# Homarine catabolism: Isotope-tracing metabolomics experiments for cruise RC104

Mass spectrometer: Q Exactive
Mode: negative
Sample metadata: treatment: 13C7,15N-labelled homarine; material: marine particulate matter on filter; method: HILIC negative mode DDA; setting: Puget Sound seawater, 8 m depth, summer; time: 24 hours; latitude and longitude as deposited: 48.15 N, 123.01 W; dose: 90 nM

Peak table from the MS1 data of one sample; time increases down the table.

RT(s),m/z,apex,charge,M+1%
1197,132.8667,1.5e4,-,-
1198,157.0107,1.6e4,-,-
1198,199.1697,1.5e4,-,-
1199,96.9870,1.3e4,-,-
1201,277.8894,1.7e4,-,-
1202,153.0296,1.5e4,-,-
1203,228.9279,1.6e4,-,-
1203,135.0382,1.2e4,-,-
1204,160.9484,1.6e4,-,-
1204,92.9998,1.2e4,-,-
1206,174.0777,1.8e4,-,-
1206,141.9653,1.5e4,-,-
1206,260.8793,1.4e4,-,-
1206,218.0681,1.4e4,-,-
1207,107.0367,2.0e4,-,-
1207,99.0551,1.8e4,-,-
1207,168.0768,1.5e4,-,-
1207,92.0129,1.3e4,-,-
1209,109.0758,2.1e4,-,-
1209,92.9661,1.8e4,-,-
1210,61.1149,8.3e4,-,-
1210,141.0003,7.5e4,-,-
1210,211.2793,4.2e4,-,-
1210,235.1210,2.2e4,-,-
1211,61.0168,3.0e4,-,-
1211,300.9046,2.2e4,-,-
1211,137.0539,1.8e4,-,-
1211,156.0405,1.7e4,-,-
1211,177.0409,1.7e4,-,-
1211,169.0511,1.6e4,-,-
1211,225.0888,1.4e4,-,-
1211,108.0442,1.3e4,-,-
1213,121.0283,3.5e4,-,-
1213,160.9351,1.3e4,-,-
1214,207.0883,2.0e4,-,-
1214,61.0256,1.8e4,-,-
1214,268.9204,1.5e4,-,-
1215,61.0361,3.4e4,-,-
1215,215.0822,1.9e4,-,-
1215,142.9621,1.7e4,-,-
1215,182.9634,1.6e4,-,-
1215,149.9616,1.4e4,-,-
1215,157.0106,1.3e4,-,-
1215,117.0908,1.2e4,-,-
1215,206.1622,1.2e4,-,-
1216,95.9789,4.9e4,-,-
1217,212.1231,1.7e4,-,-
1217,61.0084,1.4e4,-,-
1219,211.2793,3.9e4,-,-
1219,266.9290,2.1e4,-,-
1220,196.9351,3.8e4,-,-
1220,143.0352,1.5e4,-,-
1222,211.2783,3.7e4,-,-
1222,149.0346,1.9e4,-,-
1222,148.0618,1.3e4,-,-
1222,174.9646,1.2e4,-,-
1223,121.0282,3.4e4,-,-
1223,61.0168,2.6e4,-,-
1224,227.9154,1.8e4,-,-
1224,330.8711,1.4e4,-,-
1226,61.0138,1.5e4,-,-
1226,160.9350,1.2e4,-,-
1227,212.1327,2.9e4,-,-
1227,157.0105,1.2e4,-,-
1228,89.0132,3.7e4,-,-
1228,203.0570,1.4e4,-,-
1228,255.0998,1.3e4,-,-
1228,169.0510,1.3e4,-,-
1229,187.0617,5.2e4,-,-
1229,196.9350,4.2e4,-,-
1229,344.8526,1.9e4,-,-
1229,176.0569,1.6e4,-,-
1229,249.8836,1.5e4,-,-
1229,106.0478,1.4e4,-,-
1229,182.0564,1.4e4,-,-
1229,211.0731,1.3e4,-,-
1229,93.0274,1.3e4,-,-
1229,93.0445,1.2e4,-,-
1229,229.0840,1.2e4,-,-
1231,121.0283,3.4e4,-,-
1231,121.9541,2.2e4,-,-
1231,185.0462,1.5e4,-,-
1231,230.1042,1.5e4,-,-
1231,72.0078,1.5e4,-,-
1231,232.0835,1.4e4,-,-
1231,474.0351,1.3e4,-,-
1232,66.0085,7.3e4,-,-
1232,173.0824,3.5e4,-,-
1232,94.0034,3.3e4,-,-
1232,117.0194,2.9e4,-,-
1232,327.8630,1.9e4,-,-
1232,247.9117,1.8e4,-,-
1232,293.8649,1.6e4,-,-
1232,243.0996,1.6e4,-,-
1233,268.9204,1.8e4,-,-
1233,190.0613,1.4e4,-,-
1233,112.9980,1.3e4,-,-
1235,212.0939,7.1e4,-,-
1235,158.0714,1.7e4,-,-
1235,224.9061,1.4e4,-,-
1235,157.0106,1.2e4,-,-
1236,172.9162,3.4e4,-,-
1236,176.0820,1.8e4,-,-
1236,172.0507,1.6e4,-,-
1236,199.0730,1.5e4,-,-
1237,61.0167,3.7e4,-,-
1237,158.9554,1.7e4,-,-
1237,434.8432,1.2e4,-,-
1238,61.1148,9.3e4,-,-
1238,212.8739,5.0e4,-,-
1238,211.2796,4.9e4,-,-
1238,157.0860,1.4e4,-,-
1240,290.8661,1.4e4,-,-
1241,212.0186,3.4e4,-,-
1241,171.1382,2.0e4,-,-
1241,256.2361,1.8e4,-,-
1241,238.9073,1.7e4,-,-
1241,277.8895,1.6e4,-,-
1241,260.8793,1.5e4,-,-
1241,228.9279,1.3e4,-,-
1242,250.9474,3.2e4,-,-
1242,71.0125,1.6e4,-,-
1242,135.0382,1.2e4,-,-
1243,335.8513,2.0e4,-,-
1243,121.0588,1.3e4,-,-
1245,225.0887,2.1e4,-,-
1245,293.1758,1.7e4,-,-
1245,167.0565,1.4e4,-,-
1245,165.0408,1.4e4,-,-
1245,146.0462,1.4e4,-,-
1245,229.0840,1.3e4,-,-
1246,157.0107,2.1e4,-,-
1246,112.0503,1.5e4,-,-
1246,122.0235,1.5e4,-,-
1246,88.0027,1.5e4,-,-
1246,96.0191,1.2e4,-,-
1247,412.8487,1.3e4,-,-
1249,249.8957,2.0e4,-,-
1249,334.8801,1.5e4,-,-
1249,147.0554,1.5e4,-,-
1249,296.8737,1.3e4,-,-
1250,61.1150,8.0e4,-,-
1250,61.0359,4.8e4,-,-
1250,254.9188,2.3e4,-,-
1250,212.0252,2.0e4,-,-
1250,182.9305,1.8e4,-,-
1250,206.1623,1.6e4,-,-
1250,258.8818,1.3e4,-,-
1250,82.0479,1.3e4,-,-
1251,212.1311,4.0e4,-,-
1251,61.9980,2.5e4,-,-
1251,141.0659,1.8e4,-,-
1251,338.8598,1.6e4,-,-
1254,61.9980,3.2e4,-,-
1255,156.0404,1.7e4,-,-
1255,217.0724,1.5e4,-,-
1256,61.1150,6.9e4,-,-
1256,147.0553,1.5e4,-,-
1256,150.9584,1.4e4,-,-
1256,164.0648,1.3e4,-,-
1258,219.0885,4.3e4,-,-
1258,72.9918,1.5e4,-,-
1259,174.9646,1.9e4,-,-
1260,141.0003,6.5e4,-,-
1260,121.0589,1.4e4,-,-
1262,355.8476,1.6e4,-,-
1262,149.9616,1.5e4,-,-
1262,157.0106,1.3e4,-,-
1263,61.0360,3.5e4,-,-
1263,139.0614,1.6e4,-,-
1263,143.0352,1.6e4,-,-
1263,243.0996,1.5e4,-,-
1263,181.0722,1.2e4,-,-
1263,106.0477,1.2e4,-,-
1264,150.9370,1.9e4,-,-
1264,249.8836,1.8e4,-,-
1265,294.8771,2.2e4,-,-
1265,176.0569,1.8e4,-,-
1265,199.1695,1.7e4,-,-
1265,123.9008,1.7e4,-,-
1267,297.8853,2.5e4,-,-
1267,138.9404,1.6e4,-,-
1268,212.0547,1.0e5,-,-
1268,61.0009,1.0e5,-,-
1268,196.9350,4.0e4,-,-
1268,61.0167,3.0e4,-,-
1268,96.0442,1.6e4,-,-
1268,237.1239,1.5e4,-,-
1269,219.0875,4.6e4,-,-
1269,76.9687,4.4e4,-,-
1269,72.9918,1.3e4,-,-
1269,123.0663,1.3e4,-,-
1271,200.0570,1.8e4,-,-
1271,88.0027,1.4e4,-,-
1272,252.8921,5.8e4,-,-
1272,282.8696,2.0e4,-,-
1272,61.0037,2.0e4,-,-
1273,216.0767,1.3e4,-,-
1274,247.9116,1.7e4,-,-
1274,230.1042,1.4e4,-,-
1276,61.1148,7.5e4,-,-
1276,212.0260,1.7e4,-,-
1277,141.0003,7.2e4,-,-
1277,211.2794,4.0e4,-,-
1277,184.0066,1.8e4,-,-
1277,261.8911,1.4e4,-,-
1277,330.8586,1.3e4,-,-
1278,288.8947,1.3e4,-,-
1278,172.9570,1.2e4,-,-
1280,159.0666,8.8e4,-,-
1280,61.1150,7.3e4,-,-
1280,94.0285,5.2e4,-,-
1280,191.0931,2.6e4,-,-
1280,93.0445,1.9e4,-,-
1280,274.8802,1.4e4,-,-
1280,139.0614,1.4e4,-,-
1280,164.0649,1.4e4,-,-
1282,160.9090,1.6e4,-,-
1282,96.9960,1.3e4,-,-
1282,249.8958,1.3e4,-,-
1284,61.0167,2.5e4,-,-
1284,199.1696,1.7e4,-,-
1284,143.0702,1.4e4,-,-
1285,61.1153,2.7e4,-,-
1285,327.8627,1.5e4,-,-
1286,71.0125,1.9e4,-,-
1286,328.9249,1.7e4,-,-
1286,93.0274,1.6e4,-,-
1286,277.8893,1.3e4,-,-
1288,224.9064,1.2e4,-,-
1289,241.0838,1.3e4,-,-
1290,153.0659,1.6e4,-,-
1292,202.9179,2.3e4,-,-
1292,243.0996,1.7e4,-,-
1292,61.0139,1.6e4,-,-
1292,178.9331,1.5e4,-,-
1292,206.1624,1.4e4,-,-
1292,61.0036,1.3e4,-,-
1293,156.9074,3.9e4,-,-
1293,169.0510,1.9e4,-,-
1294,61.0255,1.7e4,-,-
1294,155.0353,1.4e4,-,-
1294,350.8683,1.4e4,-,-
1294,160.9533,1.3e4,-,-
1296,227.9154,1.9e4,-,-
1297,61.1149,9.3e4,-,-
1297,211.2792,5.0e4,-,-
1297,212.8738,4.6e4,-,-
1297,335.8514,2.2e4,-,-
1297,158.9077,1.5e4,-,-
1297,121.0588,1.4e4,-,-
1298,157.0105,2.1e4,-,-
1298,72.9918,1.7e4,-,-
1298,114.0548,1.4e4,-,-
1298,80.0241,1.3e4,-,-
1300,93.0081,8.6e4,-,-
1300,61.0165,2.9e4,-,-
1300,108.0383,2.8e4,-,-
1300,112.0504,1.8e4,-,-
1300,165.0407,1.7e4,-,-
1300,164.0568,1.5e4,-,-
1300,220.0835,1.4e4,-,-
1300,119.0476,1.3e4,-,-
1300,180.0405,1.3e4,-,-
1300,92.0129,1.3e4,-,-
1301,93.0164,2.2e4,-,-
1301,366.8762,1.3e4,-,-
1302,147.0665,9.1e4,-,-
1302,172.9694,5.2e4,-,-
1302,135.0300,3.5e4,-,-
1302,264.8996,2.3e4,-,-
1302,229.0839,1.7e4,-,-
1302,189.0409,1.5e4,-,-
1302,226.0727,1.4e4,-,-
1302,144.0192,1.3e4,-,-
1304,61.0135,1.8e4,-,-
1304,152.0818,1.4e4,-,-
1305,61.0029,1.7e4,-,-
1305,61.0032,1.5e4,-,-
1305,312.9014,1.3e4,-,-
1306,127.0137,1.9e4,-,-
1306,215.0821,1.5e4,-,-
1306,206.0678,1.5e4,-,-
1306,444.8000,1.4e4,-,-
1306,172.0700,1.3e4,-,-
1308,338.8598,1.5e4,-,-
1308,284.2674,1.4e4,-,-
1309,61.1150,7.6e4,-,-
1309,241.8948,1.7e4,-,-
1309,212.0256,1.7e4,-,-
1309,199.0620,1.5e4,-,-
1310,147.0553,2.0e4,-,-
1310,347.8591,1.5e4,-,-
1310,297.8857,1.5e4,-,-
1310,293.8651,1.4e4,-,-
1310,131.0432,1.3e4,-,-
1312,212.0181,3.5e4,-,-
1312,215.9931,2.5e4,-,-
1312,278.8812,1.8e4,-,-
1312,192.9092,1.5e4,-,-
1312,209.0673,1.3e4,-,-
1313,137.0345,9.4e4,-,-
1313,212.1325,2.8e4,-,-
1313,61.0168,2.8e4,-,-
1314,61.0361,3.5e4,-,-
1314,185.0461,1.8e4,-,-
1314,109.0031,1.7e4,-,-
1314,226.0728,1.6e4,-,-
1314,132.0385,1.6e4,-,-
1314,157.0107,1.5e4,-,-
1315,160.0506,6.6e4,-,-
1315,225.0887,1.9e4,-,-
1315,220.0836,1.4e4,-,-
1317,212.1231,1.7e4,-,-
1317,249.8959,1.7e4,-,-
1317,61.0032,1.6e4,-,-
1317,241.0838,1.6e4,-,-
1318,102.0184,1.3e4,-,-
1321,232.0835,2.5e4,-,-
1321,139.0614,2.4e4,-,-
1321,106.0478,1.9e4,-,-
1321,124.0392,1.2e4,-,-
1322,132.9832,1.4e4,-,-
1324,219.0890,5.1e4,-,-
1324,247.9117,1.8e4,-,-
1325,327.8628,1.4e4,-,-
1326,76.9867,6.4e4,-,-
1326,61.9980,3.1e4,-,-
1326,212.0259,1.8e4,-,-
1326,167.0452,1.8e4,-,-
1326,137.0709,1.6e4,-,-
1326,194.0563,1.5e4,-,-
1326,126.0660,1.3e4,-,-
1326,165.0183,1.2e4,-,-
1327,264.8996,1.9e4,-,-
1327,211.0619,1.4e4,-,-
1329,61.1149,9.6e4,-,-
1329,61.0141,1.9e4,-,-
1329,136.0141,1.6e4,-,-
1329,277.8893,1.2e4,-,-
1330,297.8854,1.7e4,-,-
1330,355.8475,1.3e4,-,-
1331,344.8524,2.0e4,-,-
1331,96.9870,1.9e4,-,-
1331,130.9627,1.7e4,-,-
1331,268.9203,1.4e4,-,-
1333,143.0451,1.9e4,-,-
1333,235.1209,1.9e4,-,-
1333,119.0476,1.7e4,-,-
1333,249.8836,1.6e4,-,-
1333,96.0315,1.3e4,-,-
1334,219.0881,5.3e4,-,-
1334,80.0241,1.6e4,-,-
1334,112.9980,1.4e4,-,-
1334,211.0731,1.4e4,-,-
1334,98.9476,1.3e4,-,-
1336,149.9616,1.7e4,-,-
1337,61.1150,1.0e5,-,-
1337,211.2790,4.7e4,-,-
1337,61.0254,2.1e4,-,-
1337,330.8585,1.6e4,-,-
1337,237.1239,1.3e4,-,-
1338,207.0517,1.7e4,-,-
1339,335.8518,1.8e4,-,-
1340,255.0997,1.9e4,-,-
1340,196.0622,1.8e4,-,-
1340,82.0479,1.7e4,-,-
1340,225.0887,1.7e4,-,-
1340,192.9092,1.4e4,-,-
1340,242.1045,1.3e4,-,-
1342,200.0934,2.2e4,-,-
1342,212.0254,1.6e4,-,-
1342,221.0674,1.3e4,-,-
1343,107.0367,4.1e4,-,-
1343,72.0078,1.9e4,-,-
1343,122.0235,1.9e4,-,-
1343,71.0125,1.9e4,-,-
1343,96.0316,1.5e4,-,-
1343,121.0588,1.5e4,-,-
1343,241.8948,1.4e4,-,-
1343,199.1696,1.3e4,-,-
1345,157.0106,1.7e4,-,-
1345,119.0432,1.4e4,-,-
1345,61.0082,1.3e4,-,-
1345,221.1540,1.3e4,-,-
1346,152.9165,1.2e4,-,-
1347,61.0164,2.6e4,-,-
1347,294.8770,1.8e4,-,-
1347,117.0909,1.5e4,-,-
1347,146.0462,1.4e4,-,-
1348,157.0103,1.4e4,-,-
1348,96.9870,1.3e4,-,-
1350,241.0838,1.7e4,-,-
1350,182.9547,1.7e4,-,-
1350,308.8827,1.7e4,-,-
1350,108.0320,1.4e4,-,-
1351,118.0078,8.0e4,-,-
1351,211.2795,4.1e4,-,-
1351,160.9533,2.0e4,-,-
1351,158.9554,1.9e4,-,-
